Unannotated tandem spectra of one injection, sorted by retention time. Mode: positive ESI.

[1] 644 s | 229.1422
- 88.095 | 7
- 111.100 | 6
- 129.089 | 35
- 141.091 | 4
- 147.075 | 45
- 173.187 | 5
- 174.150 | 3
- 183.201 | 3
- 185.186 | 4
- 186.071 | 3
- 187.181 | 17
- 193.077 | 11
- 197.068 | 8
- 199.116 | 3
- 201.114 | 6
- 211.187 | 100
- 212.154 | 2

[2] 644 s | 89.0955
- 58.049 | 21
- 59.048 | 100
- 70.065 | 16
- 72.087 | 68
- 72.980 | 3

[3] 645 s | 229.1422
- 83.078 | 3
- 88.088 | 7
- 101.124 | 2
- 111.098 | 5
- 129.039 | 31
- 141.117 | 5
- 147.079 | 44
- 172.137 | 2
- 173.165 | 4
- 183.079 | 3
- 185.101 | 2
- 186.171 | 4
- 187.123 | 14
- 193.111 | 11
- 197.060 | 8
- 198.068 | 2
- 199.093 | 3
- 201.129 | 4
- 211.132 | 100
- 212.112 | 3

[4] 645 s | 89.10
- 57.071 | 100
- 59.038 | 65
- 71.046 | 79
- 75.059 | 11
- 76.969 | 23

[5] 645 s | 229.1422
- 88.123 | 9
- 101.088 | 3
- 111.085 | 7
- 129.061 | 33
- 141.064 | 3
- 147.075 | 47
- 155.088 | 3
- 172.200 | 3
- 173.135 | 4
- 183.096 | 4
- 185.164 | 4
- 186.113 | 4
- 187.134 | 13
- 193.082 | 11
- 194.143 | 2
- 197.083 | 8
- 199.036 | 3
- 201.180 | 7
- 202.214 | 3
- 211.119 | 100
- 212.194 | 4
- 214.239 | 3

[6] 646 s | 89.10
- 59.079 | 100
- 60.083 | 3
- 60.942 | 3
- 75.026 | 20
- 78.940 | 4

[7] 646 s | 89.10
- 57.060 | 87
- 59.040 | 100
- 62.050 | 13
- 70.086 | 10
- 75.090 | 37
- 79.091 | 7

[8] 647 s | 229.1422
- 88.099 | 13
- 102.094 | 9
- 111.059 | 8
- 117.045 | 4
- 129.051 | 31
- 141.038 | 5
- 147.021 | 46
- 159.138 | 3
- 173.145 | 5
- 174.163 | 4
- 183.051 | 4
- 185.163 | 4
- 186.129 | 3
- 187.085 | 16
- 193.128 | 14
- 197.029 | 11
- 198.255 | 2
- 199.083 | 5
- 201.147 | 7
- 211.105 | 100
- 212.108 | 4
- 214.190 | 2

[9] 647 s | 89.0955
- 57.009 | 100
- 59.038 | 70
- 69.095 | 11
- 71.083 | 27
- 72.092 | 33
- 75.072 | 6
- 75.990 | 4
- 77.035 | 28
- 79.063 | 4

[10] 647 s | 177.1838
- 88.120 | 4
- 107.143 | 7
- 108.092 | 2
- 117.088 | 3
- 119.122 | 3
- 121.067 | 20
- 131.081 | 27
- 132.160 | 7
- 133.059 | 28
- 134.114 | 100
- 135.117 | 56
- 144.938 | 60
- 146.001 | 34
- 147.049 | 16
- 148.100 | 8
- 149.039 | 33
- 150.009 | 4
- 159.052 | 51
- 160.159 | 15
- 165.179 | 2

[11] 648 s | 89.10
- 57.045 | 100
- 59.047 | 59
- 71.098 | 89
- 72.031 | 35
- 74.961 | 16
- 77.013 | 35

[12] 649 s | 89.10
- 57.073 | 100
- 58.073 | 21
- 76.084 | 6
- 79.092 | 6

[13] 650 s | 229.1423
- 102.135 | 3
- 111.103 | 6
- 129.112 | 31
- 143.163 | 2
- 147.114 | 43
- 169.168 | 3
- 173.192 | 4
- 174.169 | 3
- 183.068 | 3
- 184.215 | 2
- 185.155 | 4
- 186.180 | 4
- 187.154 | 19
- 193.131 | 11
- 197.131 | 11
- 198.223 | 3
- 199.179 | 3
- 201.199 | 7
- 202.071 | 3
- 211.161 | 100
- 212.195 | 3
- 214.201 | 5

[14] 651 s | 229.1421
- 88.112 | 12
- 110.965 | 5
- 129.048 | 29
- 141.177 | 4
- 147.042 | 44
- 159.151 | 3
- 172.182 | 3
- 173.111 | 4
- 174.049 | 4
- 183.060 | 4
- 185.119 | 4
- 186.108 | 3
- 187.079 | 20
- 193.055 | 16
- 197.004 | 10
- 198.205 | 3
- 199.128 | 3
- 201.167 | 9
- 202.105 | 3
- 211.124 | 100
- 212.083 | 5

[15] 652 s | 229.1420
- 101.139 | 3
- 111.119 | 6
- 117.109 | 3
- 129.119 | 31
- 141.168 | 4
- 147.100 | 41
- 159.132 | 3
- 170.143 | 2
- 183.172 | 5
- 184.180 | 3
- 185.086 | 4
- 186.132 | 5
- 187.147 | 22
- 193.207 | 11
- 197.108 | 11
- 198.169 | 3
- 199.072 | 4
- 201.065 | 7
- 202.155 | 3
- 211.143 | 100
- 212.210 | 7
- 215.184 | 3

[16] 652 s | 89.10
- 57.070 | 99
- 59.029 | 100
- 71.067 | 44
- 73.042 | 8
- 75.082 | 20
- 77.104 | 27
- 79.046 | 4

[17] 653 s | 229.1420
- 83.094 | 3
- 88.107 | 9
- 111.142 | 5
- 129.057 | 26
- 141.147 | 4
- 147.082 | 38
- 159.120 | 2
- 172.158 | 3
- 173.077 | 4
- 183.112 | 3
- 185.089 | 4
- 186.159 | 4
- 187.070 | 15
- 193.173 | 9
- 197.054 | 10
- 199.106 | 3
- 201.107 | 4
- 202.146 | 4
- 211.172 | 100
- 212.247 | 4
- 214.163 | 2
- 215.230 | 3

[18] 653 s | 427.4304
- 269.250 | 3
- 271.087 | 16
- 299.312 | 4
- 313.382 | 3
- 315.330 | 6
- 340.359 | 3
- 353.318 | 4
- 357.413 | 35
- 368.340 | 3
- 371.458 | 7
- 381.253 | 17
- 383.238 | 4
- 384.296 | 3
- 391.282 | 3
- 393.717 | 14
- 394.868 | 100
- 399.263 | 7
- 400.234 | 3
- 409.296 | 37
- 410.359 | 17
- 412.782 | 9
- 413.479 | 52

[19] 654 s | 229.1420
- 83.090 | 4
- 88.108 | 8
- 111.153 | 8
- 129.087 | 31
- 141.142 | 5
- 147.077 | 44
- 159.054 | 2
- 172.193 | 3
- 173.135 | 3
- 174.135 | 2
- 182.961 | 4
- 185.148 | 5
- 186.098 | 4
- 187.105 | 20
- 193.128 | 13
- 197.061 | 9
- 198.087 | 2
- 199.114 | 4
- 201.059 | 9
- 202.017 | 3
- 211.122 | 100
- 212.160 | 5

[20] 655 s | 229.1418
- 88.113 | 8
- 111.104 | 7
- 129.064 | 35
- 141.178 | 6
- 147.070 | 43
- 155.140 | 3
- 159.111 | 4
- 169.204 | 3
- 172.210 | 3
- 173.081 | 4
- 183.131 | 7
- 185.185 | 3
- 186.156 | 3
- 187.099 | 17
- 193.134 | 11
- 194.127 | 3
- 197.231 | 12
- 201.135 | 10
- 202.123 | 3
- 211.128 | 100
- 212.129 | 5
- 214.021 | 2

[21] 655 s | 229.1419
- 101.113 | 3
- 111.145 | 8
- 129.066 | 38
- 141.109 | 4
- 147.064 | 36
- 159.139 | 4
- 169.206 | 3
- 173.168 | 3
- 174.089 | 3
- 183.219 | 3
- 185.193 | 3
- 186.203 | 2
- 187.135 | 16
- 193.072 | 13
- 194.232 | 3
- 197.062 | 10
- 199.109 | 4
- 201.107 | 6
- 202.150 | 4
- 211.137 | 100
- 212.185 | 5
- 214.180 | 3

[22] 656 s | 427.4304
- 339.407 | 49
- 394.862 | 15
- 395.473 | 100
- 396.084 | 2
- 409.379 | 4
- 413.370 | 7

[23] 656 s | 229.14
- 83.119 | 4
- 111.121 | 6
- 129.068 | 34
- 137.167 | 2
- 141.166 | 3
- 147.104 | 40
- 159.106 | 4
- 172.168 | 3
- 173.167 | 5
- 183.115 | 4
- 185.120 | 3
- 186.144 | 3
- 187.232 | 19
- 193.147 | 12
- 194.224 | 3
- 197.180 | 11
- 201.174 | 8
- 202.117 | 2
- 211.142 | 100
- 212.259 | 5

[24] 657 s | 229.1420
- 111.147 | 6
- 129.118 | 35
- 147.121 | 35
- 155.195 | 2
- 169.177 | 4
- 171.191 | 2
- 173.193 | 5
- 176.210 | 2
- 183.175 | 4
- 185.226 | 2
- 186.166 | 3
- 187.180 | 18
- 193.169 | 9
- 194.222 | 3
- 197.158 | 13
- 199.189 | 4
- 201.213 | 9
- 202.175 | 2
- 211.155 | 100
- 212.218 | 5
- 214.207 | 3

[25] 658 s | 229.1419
- 102.125 | 3
- 111.147 | 4
- 117.141 | 2
- 129.119 | 29
- 141.162 | 3
- 147.060 | 36
- 169.141 | 3
- 172.138 | 3
- 173.098 | 6
- 174.141 | 2
- 183.193 | 4
- 185.173 | 4
- 186.131 | 2
- 187.103 | 19
- 193.100 | 12
- 197.083 | 10
- 199.017 | 4
- 201.165 | 9
- 211.131 | 100
- 212.107 | 6
- 214.136 | 4
- 215.126 | 2

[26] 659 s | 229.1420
- 88.099 | 5
- 111.126 | 8
- 129.068 | 37
- 141.092 | 3
- 145.127 | 3
- 147.066 | 43
- 159.095 | 4
- 172.184 | 3
- 173.074 | 6
- 176.157 | 3
- 183.144 | 8
- 185.114 | 4
- 186.186 | 3
- 187.119 | 18
- 193.180 | 12
- 194.211 | 4
- 197.147 | 13
- 199.099 | 3
- 201.110 | 11
- 211.099 | 100
- 212.193 | 7
- 214.202 | 5

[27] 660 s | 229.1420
- 129.060 | 31
- 141.174 | 4
- 147.033 | 44
- 157.123 | 2
- 159.183 | 4
- 169.058 | 3
- 172.174 | 3
- 173.217 | 4
- 174.145 | 3
- 183.145 | 7
- 185.140 | 3
- 186.118 | 3
- 187.120 | 21
- 193.107 | 11
- 194.190 | 3
- 197.225 | 9
- 198.148 | 2
- 199.114 | 2
- 201.207 | 11
- 211.132 | 100
- 212.132 | 7
- 214.131 | 5

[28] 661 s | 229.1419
- 83.103 | 5
- 88.073 | 4
- 111.148 | 7
- 129.066 | 32
- 135.167 | 3
- 141.082 | 4
- 147.091 | 39
- 159.181 | 4
- 168.988 | 3
- 173.166 | 5
- 183.174 | 6
- 185.101 | 3
- 187.188 | 20
- 193.125 | 13
- 194.180 | 3
- 197.116 | 12
- 201.089 | 11
- 211.106 | 100
- 212.131 | 9
- 213.156 | 3
- 214.186 | 7
- 215.224 | 3

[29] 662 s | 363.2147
- 121.117 | 10
- 201.154 | 4
- 209.122 | 4
- 223.166 | 4
- 225.187 | 4
- 239.227 | 3
- 241.219 | 8
- 249.266 | 7
- 251.245 | 8
- 263.246 | 5
- 267.244 | 26
- 269.272 | 14
- 279.249 | 8
- 281.258 | 13
- 285.225 | 5
- 291.291 | 15
- 297.265 | 21
- 299.280 | 5
- 309.290 | 57
- 315.262 | 8
- 327.322 | 100
- 345.272 | 55

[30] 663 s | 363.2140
- 121.143 | 10
- 147.152 | 4
- 187.137 | 4
- 223.210 | 6
- 225.180 | 6
- 241.238 | 8
- 249.259 | 8
- 251.228 | 8
- 263.260 | 5
- 267.266 | 27
- 269.283 | 14
- 279.279 | 7
- 281.272 | 17
- 285.255 | 5
- 291.264 | 17
- 297.292 | 22
- 299.328 | 5
- 309.308 | 59
- 315.353 | 7
- 327.334 | 100
- 344.672 | 6
- 345.291 | 54

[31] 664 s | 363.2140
- 121.083 | 9
- 209.202 | 4
- 223.192 | 5
- 225.226 | 5
- 239.265 | 5
- 241.219 | 8
- 249.254 | 9
- 251.260 | 9
- 263.265 | 5
- 267.255 | 26
- 269.263 | 14
- 273.251 | 4
- 279.279 | 9
- 281.248 | 15
- 285.266 | 6
- 291.282 | 16
- 297.298 | 20
- 299.304 | 7
- 309.297 | 61
- 315.287 | 6
- 327.299 | 100
- 345.279 | 64

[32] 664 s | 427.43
- 339.387 | 51
- 340.046 | 2
- 357.427 | 5
- 394.857 | 15
- 395.475 | 100
- 409.351 | 5
- 413.373 | 8

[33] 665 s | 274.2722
- 89.074 | 17
- 144.137 | 10
- 147.141 | 17
- 159.137 | 39
- 163.204 | 11
- 167.073 | 33
- 175.192 | 10
- 179.169 | 15
- 182.047 | 11
- 187.237 | 14
- 202.220 | 10
- 210.788 | 16
- 214.233 | 16
- 215.219 | 32
- 217.236 | 33
- 218.113 | 11
- 229.262 | 32
- 231.236 | 100
- 232.220 | 30
- 242.232 | 84
- 246.241 | 24
- 258.235 | 15

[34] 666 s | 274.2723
- 88.120 | 100
- 167.112 | 2
- 215.171 | 3
- 231.202 | 8
- 242.212 | 6
- 255.289 | 2
- 257.310 | 79

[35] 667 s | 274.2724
- 88.117 | 61
- 102.135 | 43
- 106.139 | 80
- 212.252 | 100
- 228.223 | 3
- 231.235 | 6
- 242.253 | 4

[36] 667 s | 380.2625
- 120.994 | 2
- 138.984 | 7
- 152.994 | 5
- 166.989 | 17
- 181.033 | 9
- 209.063 | 20
- 210.036 | 100
- 279.183 | 15
- 280.197 | 20
- 336.261 | 2

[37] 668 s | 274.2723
- 88.116 | 17
- 102.115 | 14
- 106.136 | 23
- 212.252 | 100
- 213.238 | 2
- 242.266 | 2

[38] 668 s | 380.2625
- 121.019 | 3
- 135.043 | 2
- 139.029 | 7
- 153.024 | 5
- 167.053 | 17
- 181.047 | 10
- 209.112 | 20
- 210.086 | 100
- 279.226 | 14
- 280.223 | 21
- 336.305 | 2

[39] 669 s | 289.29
- 88.118 | 26
- 89.091 | 4
- 102.108 | 2
- 106.084 | 100
- 107.089 | 13
- 270.323 | 22

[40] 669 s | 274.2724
- 88.110 | 11
- 102.138 | 10
- 106.102 | 15
- 212.238 | 100
- 230.291 | 7
- 257.313 | 8

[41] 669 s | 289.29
- 88.123 | 27
- 89.123 | 5
- 106.116 | 100
- 107.109 | 13

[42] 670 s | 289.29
- 88.102 | 27
- 89.076 | 3
- 106.099 | 100
- 107.087 | 13
- 270.322 | 30

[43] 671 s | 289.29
- 107.129 | 25
- 271.333 | 100

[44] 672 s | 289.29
- 97.032 | 2
- 103.128 | 14
- 107.143 | 100
- 188.185 | 3
- 243.286 | 3
- 246.276 | 2
- 257.299 | 3

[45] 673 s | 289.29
- 90.096 | 2
- 103.125 | 14
- 107.136 | 100
- 202.228 | 3
- 243.250 | 2
- 272.280 | 4

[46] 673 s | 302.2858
- 90.126 | 2
- 103.095 | 3
- 104.110 | 13
- 115.133 | 3
- 131.159 | 5
- 132.144 | 38
- 141.171 | 3
- 150.129 | 4
- 155.167 | 5
- 158.177 | 3
- 159.166 | 3
- 173.180 | 12
- 176.201 | 2
- 183.195 | 21
- 201.165 | 100
- 202.154 | 35
- 219.177 | 3
- 220.209 | 4
- 228.255 | 9
- 240.287 | 5
- 246.286 | 18
- 285.286 | 12

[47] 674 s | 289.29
- 106.130 | 100
- 107.112 | 6
- 226.284 | 4
- 245.285 | 3

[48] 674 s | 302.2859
- 104.137 | 13
- 115.140 | 3
- 131.176 | 6
- 132.161 | 37
- 141.156 | 4
- 150.155 | 4
- 155.170 | 5
- 159.177 | 3
- 173.197 | 13
- 183.184 | 22
- 201.191 | 100
- 202.173 | 36
- 219.209 | 5
- 220.227 | 4
- 228.284 | 10
- 240.283 | 3
- 246.304 | 17
- 285.300 | 7

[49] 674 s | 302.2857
- 103.131 | 5
- 104.110 | 17
- 115.101 | 3
- 129.118 | 2
- 131.163 | 11
- 132.142 | 50
- 141.156 | 4
- 150.140 | 4
- 155.170 | 5
- 158.174 | 6
- 159.150 | 3
- 173.182 | 12
- 176.176 | 4
- 183.197 | 21
- 201.175 | 100
- 202.142 | 41
- 219.181 | 3
- 220.227 | 4
- 228.232 | 9
- 240.295 | 2
- 246.274 | 18
- 285.270 | 5

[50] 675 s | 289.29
- 173.125 | 17
- 184.236 | 12
- 199.171 | 11
- 217.101 | 19
- 229.011 | 8
- 243.227 | 40
- 246.130 | 11
- 247.309 | 13
- 253.309 | 23
- 257.118 | 45
- 261.277 | 14
- 268.328 | 12
- 271.994 | 100
- 274.290 | 30
- 275.081 | 8

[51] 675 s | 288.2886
- 88.118 | 100
- 102.137 | 48
- 118.126 | 11
- 144.157 | 4
- 188.186 | 8
- 201.229 | 17
- 214.268 | 7
- 245.305 | 3

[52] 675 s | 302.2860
- 90.087 | 4
- 103.138 | 10
- 104.134 | 24
- 115.128 | 3
- 116.131 | 3
- 131.149 | 18
- 132.141 | 75
- 141.132 | 4
- 150.138 | 7
- 155.193 | 5
- 158.199 | 11
- 159.177 | 3
- 173.168 | 12
- 176.179 | 8
- 183.185 | 21
- 201.194 | 100
- 202.179 | 43
- 219.196 | 3
- 220.219 | 5
- 228.253 | 10
- 246.291 | 17
- 285.257 | 4

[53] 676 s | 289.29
- 89.104 | 100
- 103.132 | 63
- 136.183 | 6
- 175.134 | 4
- 177.176 | 4
- 184.238 | 6
- 189.218 | 17
- 200.252 | 5
- 211.193 | 4
- 214.269 | 3
- 215.162 | 14
- 227.241 | 37
- 243.288 | 12
- 255.212 | 5
- 257.164 | 11
- 259.220 | 4
- 260.247 | 5
- 261.214 | 4
- 274.120 | 11

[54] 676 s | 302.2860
- 104.127 | 29
- 115.111 | 3
- 116.156 | 3
- 131.128 | 23
- 132.107 | 84
- 141.161 | 4
- 150.093 | 10
- 155.144 | 5
- 158.149 | 14
- 159.178 | 3
- 170.198 | 4
- 173.121 | 12
- 176.175 | 10
- 183.138 | 23
- 201.154 | 100
- 202.158 | 45
- 219.196 | 4
- 220.198 | 5
- 228.231 | 11
- 246.263 | 19
- 258.261 | 2
- 285.285 | 3

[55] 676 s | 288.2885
- 90.086 | 2
- 102.133 | 26
- 106.143 | 100
- 118.105 | 5
- 144.136 | 2
- 183.226 | 2
- 188.146 | 7
- 201.169 | 12

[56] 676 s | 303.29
- 104.134 | 37
- 105.133 | 3
- 115.128 | 3
- 131.144 | 27
- 132.133 | 100
- 133.113 | 12
- 150.116 | 8
- 155.120 | 4
- 158.168 | 17
- 159.129 | 5
- 170.219 | 3
- 173.138 | 9
- 176.148 | 12
- 183.173 | 14
- 184.184 | 4
- 201.154 | 68
- 202.150 | 46
- 203.146 | 6
- 220.193 | 3
- 228.222 | 6
- 246.279 | 12
- 247.266 | 3

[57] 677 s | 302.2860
- 103.079 | 14
- 104.088 | 33
- 115.098 | 4
- 131.104 | 25
- 132.104 | 97
- 141.123 | 4
- 150.092 | 9
- 155.118 | 4
- 158.134 | 16
- 159.207 | 3
- 170.212 | 3
- 173.156 | 12
- 176.157 | 12
- 183.142 | 19
- 201.151 | 100
- 202.148 | 41
- 219.133 | 4
- 220.197 | 5
- 228.231 | 10
- 246.258 | 16
- 284.329 | 4
- 285.348 | 4

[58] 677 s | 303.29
- 105.143 | 3
- 131.176 | 26
- 132.153 | 100
- 133.120 | 11
- 150.172 | 8
- 155.171 | 4
- 158.183 | 17
- 159.174 | 5
- 173.158 | 10
- 176.183 | 12
- 183.172 | 16
- 184.165 | 5
- 201.181 | 71
- 202.139 | 44
- 203.151 | 6
- 220.222 | 4
- 228.248 | 6
- 246.276 | 12
- 247.306 | 3
- 258.270 | 3
- 284.352 | 10
- 285.300 | 3

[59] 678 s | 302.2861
- 90.096 | 4
- 103.106 | 12
- 104.099 | 33
- 115.106 | 3
- 122.103 | 2
- 131.134 | 24
- 132.105 | 100
- 141.116 | 4
- 150.148 | 8
- 155.120 | 6
- 158.132 | 16
- 159.141 | 4
- 173.160 | 12
- 176.176 | 11
- 183.133 | 21
- 201.185 | 98
- 202.164 | 44
- 219.146 | 4
- 228.271 | 10
- 240.255 | 3
- 246.282 | 17
- 285.339 | 4

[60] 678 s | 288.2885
- 88.066 | 10
- 102.130 | 8
- 106.117 | 21
- 188.113 | 3
- 201.133 | 3
- 244.305 | 7
- 270.338 | 100
- 271.310 | 4

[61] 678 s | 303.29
- 105.125 | 4
- 131.173 | 27
- 132.135 | 100
- 133.125 | 12
- 150.139 | 8
- 155.155 | 3
- 158.185 | 17
- 159.146 | 5
- 173.159 | 9
- 176.154 | 12
- 183.187 | 15
- 184.167 | 6
- 201.145 | 68
- 202.163 | 47
- 203.159 | 6
- 219.161 | 3
- 220.202 | 3
- 228.236 | 7
- 246.288 | 12
- 247.270 | 3
- 258.275 | 3
- 285.353 | 3

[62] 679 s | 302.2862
- 103.094 | 13
- 104.103 | 31
- 115.093 | 3
- 131.090 | 24
- 132.102 | 91
- 141.103 | 4
- 150.106 | 8
- 155.131 | 5
- 158.145 | 16
- 170.215 | 3
- 173.150 | 12
- 176.130 | 11
- 183.159 | 21
- 201.140 | 100
- 202.146 | 43
- 219.204 | 4
- 220.174 | 4
- 228.223 | 10
- 246.280 | 21
- 258.294 | 3
- 284.339 | 10
- 285.284 | 4

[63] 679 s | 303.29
- 104.127 | 36
- 131.175 | 26
- 132.140 | 100
- 133.120 | 12
- 150.124 | 8
- 155.148 | 4
- 158.153 | 16
- 159.126 | 5
- 170.212 | 4
- 173.164 | 10
- 176.176 | 12
- 183.128 | 15
- 184.130 | 5
- 201.162 | 70
- 202.147 | 46
- 203.144 | 6
- 220.198 | 4
- 228.225 | 6
- 240.296 | 4
- 246.262 | 13
- 258.284 | 4
- 284.351 | 21

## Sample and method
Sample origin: Homo sapiens
Acquired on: LTQ Orbitrap Velos (Thermo Scientific)
Sample: material: maternal plasma
Study: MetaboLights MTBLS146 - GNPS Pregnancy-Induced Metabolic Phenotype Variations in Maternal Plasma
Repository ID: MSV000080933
